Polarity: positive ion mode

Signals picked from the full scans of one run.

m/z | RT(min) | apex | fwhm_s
182.082 | 0.86 | 2.0e5 | 4
119.050 | 0.86 | 1.2e5 | 4
147.044 | 0.86 | 1.0e5 | 4
95.049 | 0.86 | 3.6e4 | 4
91.054 | 0.86 | 3.5e4 | 4
123.044 | 0.86 | 1.6e5 | 4
266.033 | 0.86 | 4.0e4 | 4
86.096 | 1.00 | 3.7e4 | 3
132.102 | 1.00 | 6.7e4 | 3
216.053 | 1.00 | 6.2e4 | 4
214.917 | 1.02 | 1.2e6 | 1
84.959 | 1.02 | 1.1e6 | 1
186.922 | 1.02 | 2.5e5 | 2
344.876 | 1.02 | 2.1e5 | 2
298.041 | 1.02 | 1.2e5 | 2
232.927 | 1.02 | 1.1e5 | 2
279.094 | 1.02 | 8.1e4 | 1
316.052 | 1.02 | 4.4e4 | 2
362.887 | 1.02 | 3.4e4 | 2
613.158 | 1.04 | 3.8e4 | 5
307.084 | 1.04 | 2.4e5 | 4
326.057 | 1.05 | 7.4e4 | 4
236.073 | 1.28 | 3.4e4 | 22
152.056 | 1.46 | 3.9e4 | 6
137.047 | 1.47 | 1.0e6 | 6
291.070 | 1.47 | 4.6e5 | 8
559.150 | 1.47 | 3.5e5 | 4
353.041 | 1.47 | 4.6e4 | 6
307.045 | 1.48 | 1.1e5 | 9
214.917 | 1.52 | 1.1e6 | 1
84.959 | 1.52 | 1.1e6 | 1
186.922 | 1.52 | 2.4e5 | 2
344.876 | 1.52 | 2.0e5 | 2
298.042 | 1.52 | 1.1e5 | 1
232.927 | 1.52 | 1.1e5 | 2
279.093 | 1.52 | 7.0e4 | 1
316.053 | 1.52 | 4.4e4 | 1
241.979 | 1.52 | 4.4e4 | 1
88.952 | 1.52 | 3.4e4 | 1
214.090 | 1.53 | 7.4e4 | 352
143.998 | 1.72 | 1.4e5 | 53
188.068 | 1.77 | 1.0e5 | 3
320.656 | 1.87 | 3.9e4 | 3
120.083 | 1.90 | 2.8e6 | 3
166.086 | 1.90 | 6.0e5 | 3
250.038 | 1.90 | 6.3e4 | 3
149.060 | 1.90 | 3.9e4 | 3
103.055 | 1.91 | 6.1e5 | 2
95.049 | 1.91 | 6.5e4 | 3
118.066 | 1.91 | 6.1e4 | 3
120.336 | 1.91 | 5.7e4 | 2
369.114 | 1.91 | 3.8e4 | 2
320.096 | 1.93 | 6.2e4 | 2
214.917 | 2.02 | 1.1e6 | 1
84.959 | 2.02 | 9.8e5 | 1
186.922 | 2.02 | 2.1e5 | 2
344.876 | 2.02 | 1.9e5 | 2
232.927 | 2.02 | 1.0e5 | 2
298.042 | 2.02 | 8.2e4 | 1
279.093 | 2.02 | 5.9e4 | 2
241.979 | 2.02 | 4.2e4 | 2
427.226 | 2.04 | 1.4e5 | 2
187.099 | 2.05 | 8.0e4 | 2
390.212 | 2.05 | 4.1e4 | 2
172.073 | 2.10 | 1.8e6 | 2
128.047 | 2.10 | 4.5e5 | 2
172.309 | 2.10 | 3.3e4 | 2
230.141 | 2.12 | 9.6e4 | 3
347.851 | 2.15 | 1.4e5 | 2
521.270 | 2.15 | 9.2e4 | 2
344.686 | 2.15 | 4.8e4 | 2
360.500 | 2.15 | 4.5e4 | 2
407.213 | 2.15 | 4.3e4 | 2
207.111 | 2.20 | 3.7e4 | 2
232.154 | 2.22 | 8.5e4 | 2
402.189 | 2.22 | 4.4e4 | 2
297.169 | 2.22 | 3.0e5 | 2
446.261 | 2.22 | 3.7e4 | 2
593.328 | 2.22 | 3.7e4 | 2
517.262 | 2.23 | 1.2e5 | 2
384.185 | 2.23 | 7.8e4 | 2
729.410 | 2.23 | 5.8e4 | 2
365.213 | 2.23 | 9.2e5 | 2
302.195 | 2.23 | 1.1e5 | 2
630.342 | 2.23 | 3.8e4 | 2
391.229 | 2.26 | 1.7e5 | 2
261.130 | 2.30 | 7.5e4 | 3
641.837 | 2.31 | 3.7e4 | 2
566.256 | 2.31 | 3.7e4 | 2
428.226 | 2.31 | 3.6e4 | 2
144.081 | 2.33 | 1.5e5 | 1
485.359 | 2.33 | 4.9e4 | 2
188.071 | 2.34 | 1.9e6 | 2
146.060 | 2.34 | 2.6e5 | 2
118.066 | 2.34 | 1.5e5 | 2
205.097 | 2.34 | 7.1e4 | 2
170.060 | 2.34 | 5.2e4 | 2
159.092 | 2.34 | 3.5e4 | 2
188.318 | 2.34 | 3.3e4 | 2
143.997 | 2.39 | 7.0e4 | 99
534.289 | 2.39 | 4.0e4 | 2
437.261 | 2.41 | 4.0e4 | 2
442.561 | 2.42 | 1.1e5 | 2
305.158 | 2.44 | 6.2e4 | 2
686.316 | 2.44 | 5.0e4 | 2
324.138 | 2.45 | 4.3e4 | 2
368.127 | 2.45 | 4.1e4 | 2
506.519 | 2.47 | 5.5e4 | 2
506.270 | 2.47 | 5.2e4 | 2
434.872 | 2.47 | 3.7e4 | 2
461.251 | 2.48 | 8.9e4 | 2
691.368 | 2.48 | 4.6e4 | 2
687.330 | 2.48 | 3.3e4 | 2
458.562 | 2.48 | 6.9e4 | 1
295.575 | 2.49 | 3.9e4 | 2
590.137 | 2.49 | 3.5e4 | 2
214.917 | 2.52 | 1.2e6 | 1
84.958 | 2.52 | 9.9e5 | 1
344.876 | 2.52 | 2.1e5 | 2
298.042 | 2.52 | 7.6e4 | 2
279.092 | 2.52 | 6.9e4 | 1
510.585 | 2.53 | 1.8e6 | 2
765.368 | 2.53 | 2.7e5 | 2
523.234 | 2.53 | 1.7e5 | 2
392.677 | 2.53 | 1.5e5 | 2
392.928 | 2.53 | 1.3e5 | 2
517.908 | 2.53 | 4.3e4 | 2
784.343 | 2.53 | 3.6e4 | 2
535.882 | 2.53 | 3.4e4 | 2
594.804 | 2.54 | 6.9e4 | 2
396.872 | 2.54 | 2.9e5 | 2
349.184 | 2.56 | 5.7e4 | 2
547.759 | 2.57 | 6.1e4 | 2
491.754 | 2.58 | 5.5e4 | 2
388.608 | 2.58 | 5.7e5 | 2
617.168 | 2.58 | 1.5e5 | 2
160.043 | 2.58 | 1.3e5 | 2
407.583 | 2.58 | 1.1e5 | 2
776.205 | 2.58 | 8.5e4 | 2
583.278 | 2.59 | 5.0e4 | 2
456.233 | 2.60 | 5.1e4 | 2
709.938 | 2.60 | 2.1e5 | 2
828.089 | 2.60 | 1.5e5 | 2
827.920 | 2.60 | 1.1e5 | 2
710.367 | 2.60 | 9.4e4 | 2
621.445 | 2.60 | 5.3e4 | 2
709.648 | 2.60 | 5.2e4 | 2
827.756 | 2.60 | 3.8e4 | 2
993.702 | 2.60 | 3.3e4 | 2
710.079 | 2.61 | 2.1e5 | 2
828.255 | 2.61 | 1.5e5 | 3
710.226 | 2.61 | 1.5e5 | 2
709.795 | 2.61 | 1.5e5 | 2
828.425 | 2.61 | 9.9e4 | 2
621.323 | 2.61 | 5.7e4 | 2
710.509 | 2.61 | 4.9e4 | 2
621.199 | 2.61 | 4.2e4 | 2
621.578 | 2.61 | 3.9e4 | 2
316.212 | 2.61 | 2.6e5 | 2
605.332 | 2.62 | 4.6e4 | 2
403.890 | 2.62 | 3.6e4 | 2
383.896 | 2.63 | 4.9e4 | 2
363.209 | 2.64 | 4.2e4 | 2
363.459 | 2.64 | 3.7e4 | 2
725.400 | 2.64 | 5.3e4 | 2
483.936 | 2.64 | 5.1e4 | 2
350.118 | 2.66 | 5.2e5 | 2
393.209 | 2.66 | 3.7e4 | 2
687.320 | 2.68 | 4.1e4 | 2
543.616 | 2.69 | 5.2e5 | 2
417.451 | 2.69 | 1.0e5 | 2
417.702 | 2.69 | 8.4e4 | 2
814.920 | 2.69 | 7.8e4 | 2
556.265 | 2.69 | 6.3e4 | 2
537.612 | 2.69 | 3.3e4 | 2
617.361 | 2.69 | 3.5e4 | 2
541.286 | 2.70 | 2.2e5 | 2
394.878 | 2.73 | 3.7e4 | 2
447.569 | 2.74 | 1.0e5 | 2
447.898 | 2.74 | 6.4e4 | 2
432.282 | 2.75 | 3.8e4 | 3
437.236 | 2.75 | 3.5e4 | 2
343.540 | 2.76 | 4.2e4 | 2
397.227 | 2.78 | 1.1e5 | 2
248.223 | 2.78 | 7.5e4 | 2
314.069 | 2.81 | 5.4e4 | 2
578.307 | 2.82 | 4.2e4 | 2
498.944 | 2.83 | 5.7e4 | 2
235.181 | 2.84 | 2.0e5 | 2
307.483 | 2.85 | 5.3e4 | 3
393.456 | 2.87 | 9.6e5 | 2
523.932 | 2.87 | 5.5e5 | 2
785.390 | 2.87 | 7.9e4 | 2
474.912 | 2.87 | 6.7e4 | 2
469.753 | 2.87 | 6.6e4 | 2
469.501 | 2.87 | 6.2e4 | 2
536.580 | 2.87 | 5.9e4 | 2
625.666 | 2.87 | 3.3e4 | 2
393.204 | 2.88 | 1.1e6 | 2
393.957 | 2.88 | 9.6e4 | 2
520.803 | 2.88 | 9.0e4 | 2
402.690 | 2.88 | 7.9e4 | 2
402.937 | 2.88 | 6.4e4 | 2
487.390 | 2.93 | 6.2e4 | 2
448.210 | 2.95 | 5.3e4 | 2
529.403 | 2.96 | 1.8e6 | 2
265.206 | 2.96 | 5.7e5 | 2
529.633 | 2.96 | 6.9e4 | 2
382.143 | 2.97 | 1.0e5 | 2
459.482 | 2.99 | 1.2e5 | 2
459.229 | 2.99 | 1.1e5 | 2
611.970 | 2.99 | 4.3e4 | 2
214.917 | 3.02 | 1.1e6 | 1
84.959 | 3.02 | 9.9e5 | 1
186.922 | 3.02 | 2.1e5 | 1
344.876 | 3.02 | 2.0e5 | 2
232.928 | 3.02 | 1.1e5 | 1
279.093 | 3.02 | 6.0e4 | 1
298.042 | 3.02 | 5.9e4 | 1
541.288 | 3.02 | 4.4e4 | 2
553.951 | 3.04 | 1.2e5 | 2
520.266 | 3.06 | 4.6e4 | 2
505.767 | 3.08 | 5.3e4 | 2
481.233 | 3.08 | 5.2e4 | 2
590.819 | 3.10 | 1.1e5 | 2
470.130 | 3.11 | 8.3e4 | 2
470.761 | 3.12 | 1.1e6 | 2
326.828 | 3.12 | 9.5e4 | 2
489.733 | 3.12 | 8.3e4 | 2
470.983 | 3.12 | 5.2e4 | 2
680.363 | 3.12 | 5.1e4 | 2
940.511 | 3.12 | 4.3e4 | 2
239.088 | 3.15 | 4.2e4 | 3
182.189 | 3.17 | 5.3e4 | 2
431.708 | 3.24 | 3.3e4 | 2
622.351 | 3.26 | 8.1e4 | 2
427.885 | 3.26 | 3.4e4 | 2
536.283 | 3.36 | 9.0e4 | 2
196.170 | 3.43 | 9.6e4 | 189
97.992 | 3.50 | 5.5e4 | 245
214.917 | 3.52 | 1.1e6 | 1
84.959 | 3.52 | 9.4e5 | 1
186.922 | 3.52 | 2.0e5 | 1
344.876 | 3.52 | 1.9e5 | 2
232.927 | 3.52 | 1.0e5 | 2
279.094 | 3.52 | 6.1e4 | 1
298.041 | 3.52 | 5.0e4 | 2
218.212 | 3.54 | 6.9e4 | 2
171.148 | 3.54 | 5.1e4 | 2
289.226 | 3.56 | 1.1e5 | 3
233.077 | 3.62 | 1.7e5 | 2
646.576 | 3.63 | 1.6e5 | 2
646.326 | 3.63 | 1.0e5 | 2
861.429 | 3.63 | 4.2e4 | 2
736.402 | 3.64 | 1.1e5 | 2
736.653 | 3.64 | 9.1e4 | 2
736.148 | 3.64 | 5.9e4 | 2
737.402 | 3.68 | 4.0e4 | 2
884.681 | 3.68 | 3.7e4 | 2
214.917 | 4.01 | 1.1e6 | 1
84.959 | 4.01 | 1.0e6 | 1
186.922 | 4.01 | 2.0e5 | 2
344.876 | 4.01 | 2.0e5 | 1
232.927 | 4.01 | 1.1e5 | 2
279.093 | 4.01 | 5.7e4 | 2
298.041 | 4.01 | 4.6e4 | 2
246.241 | 4.26 | 1.6e5 | 2
187.127 | 4.27 | 6.4e4 | 3
435.167 | 4.28 | 1.2e5 | 3
481.141 | 4.28 | 3.3e4 | 3
261.110 | 4.32 | 7.9e4 | 3
261.110 | 4.40 | 2.2e5 | 3
214.917 | 4.51 | 1.1e6 | 1
84.959 | 4.51 | 1.0e6 | 1
344.876 | 4.51 | 1.9e5 | 1
232.928 | 4.51 | 1.0e5 | 1
279.093 | 4.51 | 5.6e4 | 1
298.042 | 4.51 | 4.5e4 | 2
158.154 | 4.66 | 1.2e5 | 3
142.976 | 4.80 | 4.2e4 | 235
274.273 | 4.90 | 3.9e5 | 3
299.183 | 4.90 | 3.9e4 | 3
290.268 | 4.95 | 1.0e5 | 2
214.917 | 5.01 | 1.0e6 | 1
84.959 | 5.01 | 9.3e5 | 1
344.876 | 5.01 | 1.8e5 | 1
232.928 | 5.01 | 9.6e4 | 2
279.093 | 5.01 | 5.0e4 | 1
298.041 | 5.01 | 3.7e4 | 1
125.985 | 5.02 | 2.1e5 | 150
242.285 | 5.11 | 2.2e5 | 2
387.322 | 5.32 | 5.4e4 | 3
459.245 | 5.45 | 7.4e5 | 3
475.221 | 5.45 | 1.7e5 | 3
238.109 | 5.45 | 3.6e4 | 3
459.465 | 5.45 | 3.5e4 | 3
413.337 | 5.47 | 7.3e4 | 3
302.305 | 5.49 | 4.0e4 | 3
214.917 | 5.51 | 1.0e6 | 1
84.959 | 5.51 | 9.1e5 | 1
474.835 | 5.51 | 2.2e5 | 2
344.876 | 5.51 | 1.8e5 | 2
232.928 | 5.51 | 9.9e4 | 1
279.093 | 5.51 | 6.4e4 | 1
354.285 | 5.61 | 8.6e4 | 3
359.241 | 5.61 | 8.4e4 | 3
337.105 | 5.62 | 2.0e5 | 3
468.309 | 5.62 | 8.3e4 | 3
518.326 | 5.67 | 3.6e4 | 3
282.281 | 5.71 | 1.9e5 | 2
494.325 | 5.80 | 4.2e5 | 4
266.641 | 5.80 | 9.0e4 | 4
299.218 | 5.84 | 5.7e4 | 3
302.305 | 5.85 | 6.9e4 | 3
520.341 | 5.91 | 2.9e5 | 3
279.647 | 5.91 | 6.1e4 | 3
482.326 | 5.96 | 1.6e5 | 3
568.341 | 5.98 | 7.9e4 | 3
478.294 | 5.99 | 1.7e5 | 3
104.107 | 6.01 | 1.6e5 | 5
214.917 | 6.01 | 1.0e6 | 1
84.958 | 6.01 | 9.1e5 | 1
344.875 | 6.01 | 1.8e5 | 2
279.093 | 6.01 | 5.0e4 | 2
298.041 | 6.01 | 3.3e4 | 2
520.341 | 6.02 | 3.2e6 | 3
542.324 | 6.02 | 7.1e5 | 3
279.650 | 6.02 | 5.9e5 | 3
520.574 | 6.02 | 1.7e5 | 3
604.293 | 6.02 | 9.7e4 | 3
520.756 | 6.02 | 6.3e4 | 3
539.313 | 6.02 | 6.1e4 | 3
520.869 | 6.02 | 4.6e4 | 3
271.656 | 6.02 | 4.5e4 | 4
321.624 | 6.02 | 4.2e4 | 4
558.294 | 6.02 | 3.3e4 | 3
436.281 | 6.05 | 4.2e4 | 4
508.340 | 6.13 | 4.4e4 | 4
454.292 | 6.14 | 6.0e4 | 3
313.272 | 6.14 | 5.5e4 | 3
462.298 | 6.16 | 7.6e4 | 3
496.342 | 6.17 | 2.7e6 | 3
518.322 | 6.17 | 9.2e5 | 3
267.648 | 6.17 | 4.3e5 | 3
496.567 | 6.17 | 1.4e5 | 3
268.147 | 6.17 | 9.3e4 | 3
184.072 | 6.17 | 6.4e4 | 3
515.313 | 6.17 | 5.9e4 | 3
496.745 | 6.17 | 5.2e4 | 3
534.296 | 6.17 | 4.5e4 | 3
518.555 | 6.17 | 3.5e4 | 2
496.854 | 6.17 | 3.3e4 | 2
580.292 | 6.17 | 1.0e5 | 3
309.623 | 6.17 | 4.0e4 | 4
478.321 | 6.22 | 1.8e5 | 3
124.086 | 6.24 | 3.5e4 | 80
546.355 | 6.26 | 1.1e5 | 3
313.235 | 6.26 | 1.4e5 | 2
752.515 | 6.26 | 6.7e4 | 3
269.207 | 6.26 | 5.2e4 | 2
454.294 | 6.27 | 1.3e6 | 3
708.489 | 6.27 | 1.4e5 | 3
476.274 | 6.27 | 1.2e5 | 3
246.623 | 6.27 | 1.1e5 | 3
492.240 | 6.27 | 6.5e4 | 2
449.198 | 6.27 | 5.7e4 | 3
436.282 | 6.28 | 1.2e5 | 3
246.626 | 6.28 | 9.7e4 | 2
454.509 | 6.28 | 6.3e4 | 3
713.445 | 6.28 | 3.3e4 | 3
494.290 | 6.29 | 1.8e5 | 3
664.464 | 6.29 | 1.7e5 | 4
313.272 | 6.29 | 6.4e4 | 2
987.571 | 6.29 | 5.2e4 | 3
669.417 | 6.29 | 4.8e4 | 3
518.322 | 6.31 | 2.9e6 | 5
526.305 | 6.31 | 7.6e4 | 4
259.658 | 6.31 | 3.5e4 | 4
497.347 | 6.31 | 5.3e6 | 4
267.648 | 6.31 | 2.3e6 | 4
496.567 | 6.31 | 1.9e6 | 3
515.317 | 6.31 | 1.9e6 | 3
991.673 | 6.31 | 1.7e6 | 3
599.439 | 6.31 | 7.0e5 | 3
762.981 | 6.31 | 5.4e5 | 3
496.854 | 6.31 | 5.2e5 | 3
478.330 | 6.31 | 3.3e5 | 3
497.858 | 6.31 | 3.2e5 | 3
497.749 | 6.31 | 2.3e5 | 3
497.963 | 6.31 | 2.0e5 | 3
507.326 | 6.31 | 1.7e5 | 3
459.249 | 6.31 | 1.1e5 | 5
518.555 | 6.31 | 1.0e5 | 5
496.971 | 6.31 | 7.3e4 | 3
498.112 | 6.31 | 6.7e4 | 3
515.545 | 6.31 | 6.6e4 | 3
754.988 | 6.31 | 6.2e4 | 3
625.391 | 6.31 | 6.2e4 | 4
991.990 | 6.31 | 6.0e4 | 2
356.527 | 6.31 | 6.0e4 | 4
